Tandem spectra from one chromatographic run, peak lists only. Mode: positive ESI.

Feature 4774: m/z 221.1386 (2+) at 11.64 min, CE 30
(68.9502) 100
(193.1590) 72
(175.1494) 63
(97.4241) 62
(161.1320) 60
(73.0288) 58
(111.0803) 56
(89.0599) 55
(165.0904) 53
(119.0854) 51
(147.1174) 47
(137.0960) 47
(69.0703) 45
(57.0704) 44
(121.0647) 42
(107.0854) 42
(133.1009) 39
(373.6985) 38
(138.4599) 38
(91.0544) 37
(121.0794) 35
(398.2478) 35
(179.8355) 35
(123.0804) 34
(131.4914) 34
(147.0800) 34
(81.0702) 33
(163.1122) 32
(75.2459) 32
(54.3824) 31
(159.1165) 29
(54.1079) 28

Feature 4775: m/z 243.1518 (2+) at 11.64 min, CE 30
(67.7891) 100
(97.4275) 50
(73.0288) 35
(67.7931) 34
(89.0599) 19
(83.0852) 15
(85.5073) 15
(81.0702) 15
(256.4884) 15
(139.2817) 15
(118.7356) 14
(339.8125) 13
(92.3095) 13
(124.0807) 12
(171.7829) 12
(76.0142) 12
(198.6530) 11

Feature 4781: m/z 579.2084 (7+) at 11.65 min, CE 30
(281.1021) 100
(429.1183) 98
(325.1285) 72
(385.0917) 53
(369.1548) 49
(561.1979) 24
(473.1439) 23
(413.1803) 23
(283.1750) 23
(309.1913) 16
(327.2014) 16
(282.1052) 15
(353.2180) 14
(457.2074) 13
(459.2797) 12
(371.2286) 11
(415.2558) 11
(326.1325) 10
(307.1183) 10
(370.1590) 10
(503.3082) 10
(397.2445) 9
(547.3345) 9
(430.1213) 9
(635.3867) 8
(323.1136) 7
(723.4385) 7
(317.1597) 7
(339.1720) 6
(579.2074) 6
(591.3641) 6
(679.4130) 6
(367.1401) 6
(517.1705) 6
(341.0665) 6
(361.1859) 6

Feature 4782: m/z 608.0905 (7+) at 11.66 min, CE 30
(325.1285) 100
(369.1548) 58
(591.3600) 31
(413.1804) 28
(309.1912) 27
(327.2007) 22
(353.2164) 17
(326.1333) 17
(371.2267) 14
(307.1174) 14
(323.1130) 14
(457.2069) 14
(397.2444) 13
(370.1567) 13
(459.2794) 12
(679.4135) 12
(415.2525) 12
(547.3333) 11
(295.6909) 10
(501.2340) 9
(635.3835) 9
(351.1446) 9
(317.1582) 8
(723.4383) 8
(503.3058) 8
(767.4609) 8
(441.2697) 8
(317.7032) 8
(367.1388) 8
(960.5909) 8
(784.4891) 7
(300.1908) 7
(696.4335) 7
(828.5154) 7
(361.1859) 7
(314.8668) 7

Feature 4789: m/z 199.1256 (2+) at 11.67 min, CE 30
(148.9772) 100
(69.0705) 81
(111.1168) 66
(128.9505) 63
(146.9615) 56
(176.9587) 44
(158.9614) 24
(130.9669) 24
(88.9687) 21
(74.0968) 20
(239.4650) 19
(83.0855) 19
(84.7304) 16
(157.6041) 16
(71.3711) 15
(146.7934) 14

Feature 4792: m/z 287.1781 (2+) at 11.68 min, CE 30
(68.0498) 100
(97.4272) 35
(97.4215) 27
(217.2675) 17
(169.6040) 17
(544.4875) 17
(254.0983) 16
(114.4623) 14

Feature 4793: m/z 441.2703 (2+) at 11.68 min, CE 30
(81.0338) 100
(89.0598) 66
(133.0858) 37
(73.0289) 34
(110.0361) 33
(177.1121) 17
(87.0441) 17
(102.0677) 14
(80.0548) 13
(124.0806) 13
(381.2058) 12
(215.1064) 11
(95.0491) 10
(95.0853) 9
(405.2634) 8
(81.0700) 7
(135.0804) 7
(193.0868) 7
(115.0754) 6
(88.0234) 6
(159.1166) 6
(173.0965) 6
(107.0858) 6
(101.0597) 5
(119.0854) 5
(369.2407) 5
(193.0504) 5
(423.2193) 5
(194.0887) 4
(175.0970) 4
(297.1476) 4
(144.5933) 4
(83.0861) 4
(107.0243) 4
(74.0804) 4
(133.7622) 4

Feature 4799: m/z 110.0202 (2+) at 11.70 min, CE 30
(70.0409) 100
(98.0215) 54
(164.4413) 52
(65.5309) 48

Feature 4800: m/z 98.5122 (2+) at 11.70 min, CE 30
(81.0700) 100
(79.0544) 38
(87.0042) 38
(57.9354) 33
(72.9376) 25
(55.0549) 23
(113.9638) 18
(131.9739) 17
(70.0654) 12
(97.0094) 12
(96.0094) 11
(88.0041) 9
(71.0495) 8
(177.5542) 8
(79.4349) 7

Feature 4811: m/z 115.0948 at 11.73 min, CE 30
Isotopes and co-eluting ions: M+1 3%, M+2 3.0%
(69.6370) 100
(69.6402) 95
(50.3006) 87
(51.2186) 83
(67.4339) 82
(64.3891) 80
(62.0548) 77

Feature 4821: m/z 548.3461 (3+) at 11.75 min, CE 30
(207.0652) 100
(133.0858) 98
(177.1120) 45
(163.0388) 44
(149.0232) 29
(193.0495) 28
(237.0759) 21
(221.1385) 19
(281.1018) 18
(124.0806) 16
(121.0648) 15
(146.0937) 13
(208.0687) 12
(199.1250) 12
(131.0701) 11
(325.1291) 11
(155.0984) 10
(243.1521) 9
(176.0754) 8
(165.0912) 7
(117.0546) 7
(117.0906) 7
(369.1547) 6
(168.1068) 5
(700.9329) 5
(134.0888) 5
(709.4467) 5
(229.6510) 5
(198.0880) 5
(175.0962) 5
(283.1748) 5
(413.1803) 4
(154.0622) 4
(178.1159) 4
(239.1489) 4
(701.4334) 4

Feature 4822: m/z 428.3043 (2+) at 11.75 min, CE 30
(89.0597) 100
(133.0858) 71
(117.0908) 69
(110.0362) 29
(97.4237) 28
(177.1117) 24
(193.0495) 22
(385.0922) 20
(411.2837) 19
(87.0441) 19
(415.2539) 18
(175.1327) 17
(149.0234) 15
(606.4045) 13
(73.0287) 13
(237.0750) 11
(393.2762) 11
(341.0651) 10
(115.0751) 10
(664.4418) 10
(367.2994) 10
(80.0548) 9
(772.4185) 8
(548.3641) 8
(473.2951) 8
(531.3363) 7
(73.0653) 7
(221.1380) 7
(251.1772) 6
(81.0700) 6
(359.0740) 6
(60.0531) 5
(342.8154) 5
(159.1181) 5
(93.0696) 5
(99.0807) 5

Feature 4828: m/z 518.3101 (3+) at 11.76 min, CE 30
(133.0858) 100
(110.0362) 92
(207.0654) 75
(177.1122) 45
(193.0493) 36
(163.0391) 35
(237.0761) 30
(149.0231) 24
(121.0648) 23
(124.0805) 20
(281.1018) 19
(518.3135) 17
(221.1391) 14
(325.1284) 13
(110.5376) 13
(199.1252) 13
(146.0934) 11
(131.0696) 10
(369.1541) 10
(155.0989) 10
(117.0905) 10
(299.0618) 9
(117.0543) 9
(165.0909) 9
(206.0582) 8
(228.0715) 8
(134.0890) 7
(176.0756) 7
(243.1509) 6
(413.1779) 6
(198.0884) 6
(665.4113) 5
(208.0688) 5
(385.0914) 5
(283.1749) 5
(164.0428) 5

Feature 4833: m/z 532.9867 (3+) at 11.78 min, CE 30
(110.0362) 100
(133.0859) 89
(177.1120) 49
(207.0654) 43
(149.0233) 28
(193.0495) 28
(121.0647) 23
(221.1385) 20
(163.0390) 19
(281.1009) 17
(124.0808) 17
(110.5377) 16
(325.1279) 16
(237.0763) 14
(199.1251) 11
(146.0939) 11
(131.0703) 11
(176.0755) 10
(155.0988) 10
(165.0909) 9
(117.0906) 9
(117.0541) 7
(369.1550) 7
(134.0889) 7
(208.0688) 7
(198.0888) 5
(229.6516) 5
(168.1067) 5
(238.0791) 5
(209.1173) 4
(265.1640) 4
(154.0620) 4
(283.1756) 4
(175.0965) 4
(221.6394) 4
(282.1060) 4

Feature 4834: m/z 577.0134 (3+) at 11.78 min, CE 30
(133.0858) 100
(207.0653) 62
(177.1121) 54
(149.0233) 32
(193.0495) 30
(124.0806) 26
(163.0389) 24
(221.1385) 23
(281.1022) 19
(237.0757) 16
(146.0938) 16
(199.1251) 14
(325.1293) 13
(155.0990) 12
(176.0755) 11
(131.0701) 10
(369.1554) 9
(121.0647) 9
(208.0690) 8
(168.1068) 7
(175.0966) 7
(198.0895) 6
(243.1517) 6
(134.0890) 6
(753.9733) 6
(190.1202) 6
(265.1642) 6
(283.1761) 5
(154.0626) 5
(413.1789) 5
(178.1159) 5
(251.6643) 4
(164.1042) 4
(199.6273) 4
(753.4717) 4
(194.0535) 3

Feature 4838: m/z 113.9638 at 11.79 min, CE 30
(86.8708) 100
(92.1275) 92
(66.8317) 91

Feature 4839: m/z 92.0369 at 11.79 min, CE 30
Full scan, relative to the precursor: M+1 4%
(89.0021) 100
(68.0020) 97
(52.0189) 83
(90.0009) 18
(50.9604) 15
(50.0465) 14

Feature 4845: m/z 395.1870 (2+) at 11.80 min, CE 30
(59.0498) 100
(117.0911) 39
(206.0577) 37
(87.0442) 37
(175.1330) 12
(206.5592) 8
(184.0438) 8
(303.1152) 7
(69.0821) 6
(57.0342) 6
(377.2334) 5
(89.0598) 5
(97.4236) 4
(303.6167) 4
(99.0805) 3
(772.4964) 3
(233.1749) 3
(314.9544) 2
(81.0701) 2
(359.2204) 2
(385.0924) 2
(69.0855) 2
(107.7322) 2
(105.0695) 2
(100.1279) 2

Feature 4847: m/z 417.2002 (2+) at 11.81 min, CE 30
(206.0576) 100
(184.0444) 26
(206.5592) 24
(325.1285) 21
(303.1155) 13
(89.0598) 13
(385.0915) 9
(325.6309) 6
(429.1183) 6
(399.3261) 5
(133.0859) 5
(97.4242) 5
(184.5460) 5
(193.0490) 5
(303.6168) 4
(333.6437) 4
(195.1231) 4
(162.0309) 4
(473.1419) 4
(110.0367) 3
(311.6282) 2
(149.0237) 2
(517.1710) 2
(381.3161) 2
(207.0609) 2
(95.0859) 2
(386.0964) 2
(281.1024) 1
(107.0856) 1
(177.1123) 1
(119.0854) 1
(219.0660) 1
(133.1012) 1
(334.1427) 1
(371.2403) 1
(109.1011) 1

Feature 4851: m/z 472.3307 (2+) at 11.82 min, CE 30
(89.0597) 100
(133.0858) 58
(110.0361) 38
(193.0499) 29
(87.0442) 28
(117.0907) 26
(177.1121) 24
(73.0288) 20
(149.0232) 18
(385.0924) 17
(102.0676) 11
(80.0548) 11
(237.0757) 10
(281.1017) 9
(206.0577) 9
(103.0390) 8
(101.0598) 8
(199.1253) 8
(110.5378) 8
(88.0232) 8
(175.1329) 8
(429.1172) 7
(90.0632) 6
(771.9516) 6
(694.4561) 6
(503.3065) 6
(165.0911) 6
(124.0809) 5
(73.0653) 5
(121.0648) 5
(131.0703) 5
(239.1487) 5
(578.3749) 5
(341.0652) 5
(95.0853) 5
(636.4091) 4

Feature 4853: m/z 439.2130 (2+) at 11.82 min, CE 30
(206.0574) 100
(325.1281) 22
(206.5591) 22
(184.0442) 21
(89.0597) 16
(347.1410) 15
(385.0923) 10
(325.6302) 7
(133.0857) 7
(347.6433) 6
(429.1177) 6
(473.1443) 6
(184.5455) 5
(193.0495) 5
(333.6411) 5
(303.1158) 4
(355.6547) 4
(195.1225) 3
(162.0307) 3
(67.8790) 2
(334.1419) 2
(517.1674) 2
(386.0948) 2
(207.0604) 2
(149.0238) 2
(87.0441) 2
(239.1487) 2
(303.6175) 2
(67.8830) 2
(97.4274) 2
(430.1221) 1
(177.1123) 1
(474.1481) 1
(356.1559) 1
(422.1849) 1
(110.0362) 1

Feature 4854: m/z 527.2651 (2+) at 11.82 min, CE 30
(193.0495) 100
(89.0597) 79
(110.0362) 72
(133.0858) 47
(149.0234) 46
(237.0756) 38
(385.0918) 37
(87.0441) 24
(206.0574) 20
(177.1121) 19
(73.0289) 19
(429.1179) 18
(88.0231) 16
(413.7249) 14
(405.2114) 11
(281.1017) 10
(102.0675) 9
(110.5379) 9
(80.0546) 8
(184.0444) 8
(341.0660) 7
(1036.5004) 7
(844.4538) 7
(435.7398) 7
(325.1282) 7
(194.0523) 6
(221.1390) 6
(386.0961) 6
(509.7459) 5
(414.2247) 5
(207.0649) 5
(131.0699) 5
(124.0804) 5
(117.0909) 5
(359.0760) 5
(163.0389) 5

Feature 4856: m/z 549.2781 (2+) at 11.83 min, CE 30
(193.0495) 100
(89.0597) 66
(110.0362) 55
(237.0757) 50
(133.0858) 42
(385.0915) 36
(149.0234) 34
(429.1180) 30
(206.0575) 22
(435.7382) 16
(87.0441) 16
(177.1121) 14
(427.2249) 12
(88.0232) 11
(531.7584) 11
(194.0529) 9
(888.4792) 8
(436.2402) 8
(281.1022) 8
(386.0948) 7
(184.0443) 7
(110.5379) 6
(532.2609) 6
(430.1216) 6
(325.1280) 5
(238.0791) 5
(359.0756) 5
(102.0674) 5
(473.1450) 5
(207.0650) 5
(176.0755) 5
(341.0658) 5
(80.0547) 5
(523.2448) 5
(652.4116) 5
(221.1385) 5

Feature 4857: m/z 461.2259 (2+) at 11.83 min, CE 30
(206.0574) 100
(206.5591) 23
(89.0597) 21
(184.0442) 21
(347.1414) 19
(369.1544) 16
(325.1283) 11
(385.0916) 10
(133.0859) 9
(347.6430) 7
(429.1178) 7
(377.6680) 7
(473.1439) 7
(369.6564) 6
(355.6551) 6
(193.0496) 6
(184.5457) 4
(444.1978) 3
(517.1678) 3
(325.6299) 3
(110.0362) 3
(162.0311) 3
(386.0959) 3
(149.0232) 3
(378.1697) 3
(333.6417) 3
(356.1573) 2
(177.1123) 2
(73.0287) 2
(207.0603) 2
(359.0758) 2
(272.0958) 2
(237.0765) 2
(239.1495) 2
(195.1227) 2
(341.0645) 2

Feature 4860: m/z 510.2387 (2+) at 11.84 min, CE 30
(206.0574) 100
(89.0597) 95
(193.0494) 88
(110.0362) 77
(133.0858) 59
(237.0755) 43
(184.0441) 42
(149.0234) 38
(429.1176) 27
(385.0915) 25
(206.5592) 23
(177.1120) 22
(88.0232) 21
(73.0288) 20
(87.0440) 19
(162.0311) 12
(281.1017) 12
(198.0885) 10
(176.0754) 9
(110.5377) 9
(101.0597) 9
(194.0527) 9
(102.0675) 8
(473.1414) 8
(325.1282) 8
(184.5459) 8
(80.0547) 7
(124.0806) 7
(238.0786) 6
(272.0968) 6
(221.1386) 6
(341.0653) 6
(131.0701) 5
(430.1205) 5
(73.0652) 5
(117.0908) 5

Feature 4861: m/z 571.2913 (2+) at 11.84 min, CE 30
(193.0494) 100
(89.0597) 71
(110.0362) 55
(237.0757) 49
(133.0858) 47
(429.1178) 41
(149.0233) 37
(385.0915) 35
(206.0574) 31
(87.0441) 18
(177.1120) 18
(457.7514) 16
(553.7720) 15
(88.0232) 13
(184.0442) 11
(281.1021) 9
(449.2380) 9
(696.4367) 9
(194.0526) 7
(430.1215) 7
(221.1383) 7
(473.1440) 7
(932.5058) 7
(545.2586) 7
(102.0674) 7
(80.0547) 7
(554.2742) 6
(341.0652) 6
(325.1282) 6
(110.5378) 6
(458.2526) 5
(359.0758) 5
(888.4767) 5
(206.5591) 5
(679.4097) 5
(238.0792) 5

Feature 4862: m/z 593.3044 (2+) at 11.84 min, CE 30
(193.0495) 100
(89.0597) 91
(110.0362) 65
(133.0858) 59
(429.1180) 48
(237.0757) 47
(385.0916) 45
(149.0234) 41
(206.0575) 36
(87.0441) 24
(177.1121) 22
(575.7856) 14
(88.0232) 13
(281.1021) 11
(102.0675) 11
(184.0442) 11
(180.1018) 9
(479.7644) 9
(341.0656) 9
(740.4634) 8
(110.5378) 8
(221.1386) 8
(303.1704) 7
(194.0530) 7
(207.0651) 7
(386.0948) 7
(430.1212) 7
(473.1444) 7
(325.1283) 7
(124.0809) 6
(206.5592) 6
(359.0762) 6
(131.0701) 6
(576.2859) 5
(117.0910) 5
(567.2733) 5

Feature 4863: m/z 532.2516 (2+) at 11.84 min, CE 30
(89.0597) 100
(193.0495) 91
(206.0575) 85
(110.0362) 70
(133.0858) 69
(237.0757) 52
(149.0234) 43
(429.1181) 40
(184.0443) 29
(385.0914) 26
(177.1121) 25
(87.0441) 25
(206.5592) 19
(88.0232) 17
(281.1022) 14
(162.0311) 11
(102.0675) 10
(473.1449) 9
(110.5380) 9
(207.0642) 9
(221.1387) 8
(80.0547) 8
(101.0596) 7
(430.1214) 7
(194.0533) 7
(198.0887) 7
(325.1281) 7
(124.0806) 6
(255.0862) 6
(199.1252) 6
(131.0699) 5
(117.0910) 5
(341.0655) 5
(176.0753) 5
(238.0788) 5
(184.5458) 5

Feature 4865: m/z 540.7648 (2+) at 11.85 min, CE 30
(89.0598) 100
(193.0496) 93
(206.0576) 79
(110.0363) 77
(133.0859) 58
(237.0760) 47
(149.0235) 43
(184.0444) 29
(87.0442) 27
(385.0916) 25
(429.1180) 24
(177.1123) 23
(88.0232) 19
(206.5593) 17
(102.0676) 15
(281.1020) 13
(80.0547) 10
(110.5379) 9
(194.0531) 9
(221.1389) 8
(162.0312) 8
(325.1277) 8
(473.1434) 8
(207.0647) 7
(124.0807) 7
(184.5456) 7
(457.2064) 7
(427.2268) 7
(117.0909) 6
(176.0755) 6
(272.0961) 6
(146.0936) 5
(131.0703) 5
(255.0865) 5
(435.7410) 5
(430.1209) 5

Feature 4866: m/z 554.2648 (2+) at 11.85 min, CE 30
(89.0597) 100
(206.0574) 90
(133.0858) 64
(193.0495) 63
(110.0362) 56
(429.1180) 35
(149.0233) 33
(237.0758) 31
(184.0442) 29
(87.0441) 28
(177.1120) 27
(385.0914) 22
(206.5591) 20
(88.0232) 17
(102.0675) 13
(281.1020) 11
(80.0547) 11
(124.0806) 9
(162.0311) 9
(473.1448) 8
(221.1384) 8
(110.5379) 7
(207.0642) 7
(430.1216) 6
(184.5460) 6
(194.0528) 6
(117.0910) 6
(199.1254) 5
(176.0751) 5
(325.1276) 5
(101.0598) 5
(131.0701) 5
(272.0966) 5
(341.0669) 5
(103.0387) 4
(198.0883) 4

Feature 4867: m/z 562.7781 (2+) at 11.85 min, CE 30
(89.0597) 100
(193.0495) 83
(110.0362) 65
(206.0574) 64
(133.0858) 63
(237.0758) 40
(149.0234) 37
(87.0441) 28
(429.1180) 26
(177.1121) 26
(184.0442) 22
(385.0917) 21
(88.0232) 17
(102.0675) 17
(80.0547) 13
(206.5592) 13
(281.1020) 13
(221.1385) 11
(207.0648) 8
(325.1280) 7
(194.0531) 7
(124.0806) 7
(110.5379) 7
(162.0312) 7
(473.1453) 6
(430.1210) 6
(199.1253) 6
(146.0936) 6
(117.0909) 5
(176.0755) 5
(457.7537) 5
(386.0950) 5
(341.0657) 5
(155.0991) 5
(255.0860) 5
(449.2365) 5

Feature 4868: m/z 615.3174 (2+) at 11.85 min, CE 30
(89.0597) 100
(193.0494) 90
(133.0858) 71
(429.1178) 63
(110.0362) 62
(206.0574) 49
(237.0757) 47
(385.0914) 45
(149.0233) 36
(177.1120) 29
(87.0441) 29
(597.7985) 18
(184.0441) 15
(88.0231) 14
(102.0674) 13
(221.1384) 12
(281.1019) 12
(473.1436) 11
(784.4894) 11
(430.1211) 10
(206.5590) 9
(124.0805) 9
(598.2994) 8
(341.0657) 8
(606.8038) 8
(194.0528) 7
(359.0758) 7
(117.0909) 7
(325.1285) 7
(589.2848) 7
(199.1251) 6
(386.0949) 6
(110.5379) 6
(131.0701) 6
(501.7779) 6
(162.0309) 6

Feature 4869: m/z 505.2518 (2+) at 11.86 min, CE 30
(206.0574) 100
(89.0597) 35
(184.0442) 28
(206.5591) 21
(133.0858) 18
(385.0917) 16
(391.1678) 12
(369.1544) 12
(473.1432) 10
(193.0493) 9
(399.6806) 9
(429.1174) 9
(413.1809) 8
(347.1414) 6
(421.6928) 5
(377.6682) 5
(110.0362) 5
(184.5457) 5
(488.2244) 5
(391.6688) 4
(325.1277) 4
(517.1696) 4
(369.6564) 4
(149.0232) 4
(177.1120) 4
(162.0312) 4
(87.0441) 4
(73.0289) 4
(400.1821) 3
(378.1686) 3
(386.0953) 3
(355.6534) 3
(422.1956) 3
(347.6434) 3
(272.0965) 3
(496.7376) 3

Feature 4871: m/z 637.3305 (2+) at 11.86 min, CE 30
(89.0598) 100
(133.0858) 84
(193.0495) 70
(110.0362) 61
(206.0575) 56
(429.1180) 55
(237.0758) 38
(385.0916) 37
(149.0234) 33
(177.1121) 33
(184.0443) 18
(102.0675) 15
(221.1385) 14
(619.8113) 14
(88.0232) 13
(473.1441) 13
(124.0806) 11
(281.1022) 11
(206.5591) 11
(828.5157) 9
(430.1215) 9
(199.1253) 9
(146.0937) 8
(117.0909) 8
(131.0703) 8
(325.1283) 7
(110.5379) 7
(620.3126) 7
(341.0661) 7
(155.0990) 6
(359.0762) 6
(386.0957) 6
(194.0529) 5
(168.1069) 5
(243.1516) 5
(162.0312) 5

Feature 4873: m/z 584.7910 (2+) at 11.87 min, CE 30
(89.0598) 100
(206.0575) 71
(133.0858) 68
(110.0362) 48
(193.0495) 44
(87.0441) 31
(177.1121) 28
(149.0234) 25
(184.0442) 25
(237.0758) 22
(429.1180) 19
(102.0675) 18
(385.0917) 17
(206.5591) 15
(124.0806) 12
(221.1386) 12
(88.0232) 12
(162.0311) 9
(281.1016) 8
(199.1251) 8
(117.0909) 7
(146.0937) 7
(473.1447) 7
(131.0703) 6
(155.0988) 6
(110.5379) 6
(325.1289) 6
(207.0641) 5
(184.5461) 5
(103.0390) 5
(168.1066) 5
(243.1519) 4
(176.0754) 4
(369.1557) 4
(90.0630) 4
(194.0531) 4

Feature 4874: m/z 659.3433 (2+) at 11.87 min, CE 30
(133.0858) 100
(193.0495) 73
(110.0362) 66
(206.0575) 65
(429.1180) 59
(177.1121) 41
(385.0916) 39
(237.0758) 37
(149.0234) 35
(184.0442) 22
(221.1385) 19
(102.0675) 18
(124.0806) 15
(473.1441) 14
(206.5592) 14
(281.1020) 14
(641.8252) 12
(199.1253) 11
(117.0910) 11
(146.0938) 9
(430.1212) 9
(872.5415) 9
(131.0702) 9
(650.8295) 8
(110.5379) 7
(341.0654) 7
(325.1283) 7
(155.0991) 7
(162.0312) 7
(359.0764) 7
(243.1515) 6
(642.3253) 6
(103.0389) 6
(176.0754) 6
(386.0953) 6
(175.0964) 6

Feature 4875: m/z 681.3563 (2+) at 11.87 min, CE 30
(133.0858) 100
(193.0495) 67
(206.0575) 63
(110.0362) 62
(429.1181) 59
(177.1121) 42
(385.0917) 40
(237.0758) 35
(149.0234) 34
(184.0442) 20
(221.1385) 20
(102.0675) 20
(473.1441) 15
(124.0806) 14
(206.5591) 13
(281.1020) 13
(117.0910) 11
(199.1253) 11
(430.1217) 10
(663.8379) 10
(146.0937) 10
(131.0702) 9
(916.5681) 9
(155.0990) 8
(325.1285) 8
(672.8439) 8
(110.5379) 7
(341.0656) 7
(162.0311) 7
(168.1068) 7
(386.0952) 6
(265.1647) 6
(175.0967) 6
(681.3521) 6
(517.1705) 6
(243.1516) 6

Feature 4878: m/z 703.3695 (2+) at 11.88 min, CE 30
(133.0859) 100
(193.0496) 71
(206.0576) 67
(110.0363) 59
(429.1183) 57
(385.0920) 45
(149.0235) 44
(177.1122) 40
(237.0760) 36
(184.0444) 25
(221.1386) 18
(473.1445) 17
(102.0676) 17
(206.5593) 15
(124.0807) 14
(281.1023) 14
(117.0910) 13
(430.1216) 10
(146.0938) 10
(131.0703) 9
(703.3698) 9
(199.1253) 9
(325.1285) 9
(685.8527) 9
(694.8558) 8
(162.0312) 8
(341.0660) 8
(386.0958) 7
(960.5947) 7
(359.0765) 7
(155.0990) 7
(110.5379) 7
(517.1710) 7
(194.0528) 6
(175.0967) 6
(113.0597) 6

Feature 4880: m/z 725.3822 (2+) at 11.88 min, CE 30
(133.0859) 100
(193.0496) 76
(206.0576) 67
(429.1182) 59
(110.0362) 58
(385.0918) 47
(149.0235) 43
(177.1122) 42
(237.0759) 35
(184.0443) 27
(221.1387) 18
(473.1443) 18
(102.0675) 17
(206.5593) 16
(281.1022) 14
(124.0807) 14
(117.0910) 14
(725.3807) 13
(341.0662) 11
(430.1217) 10
(199.1252) 9
(131.0702) 9
(716.8702) 8
(325.1284) 8
(194.0532) 8
(162.0312) 8
(386.0954) 7
(146.0939) 7
(707.8639) 7
(359.0761) 7
(113.0597) 7
(168.1069) 7
(243.1518) 7
(110.5379) 7
(517.1699) 6
(1004.6202) 6

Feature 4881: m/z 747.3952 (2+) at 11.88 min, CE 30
(133.0858) 100
(193.0495) 67
(429.1180) 65
(206.0574) 65
(110.0362) 52
(385.0915) 51
(177.1120) 44
(237.0758) 35
(149.0233) 34
(184.0442) 24
(473.1440) 20
(747.3955) 19
(221.1384) 19
(206.5591) 15
(281.1022) 14
(117.0909) 13
(430.1212) 12
(124.0805) 11
(738.8821) 10
(131.0702) 10
(517.1703) 10
(341.0658) 10
(199.1251) 9
(325.1282) 8
(146.0937) 8
(359.0757) 7
(386.0952) 7
(113.0596) 7
(155.0990) 7
(729.8776) 7
(229.6517) 7
(1048.6440) 6
(110.5379) 6
(168.1067) 6
(243.1513) 6
(194.0528) 6

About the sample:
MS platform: Thermo Scientific Q Exactive Plus
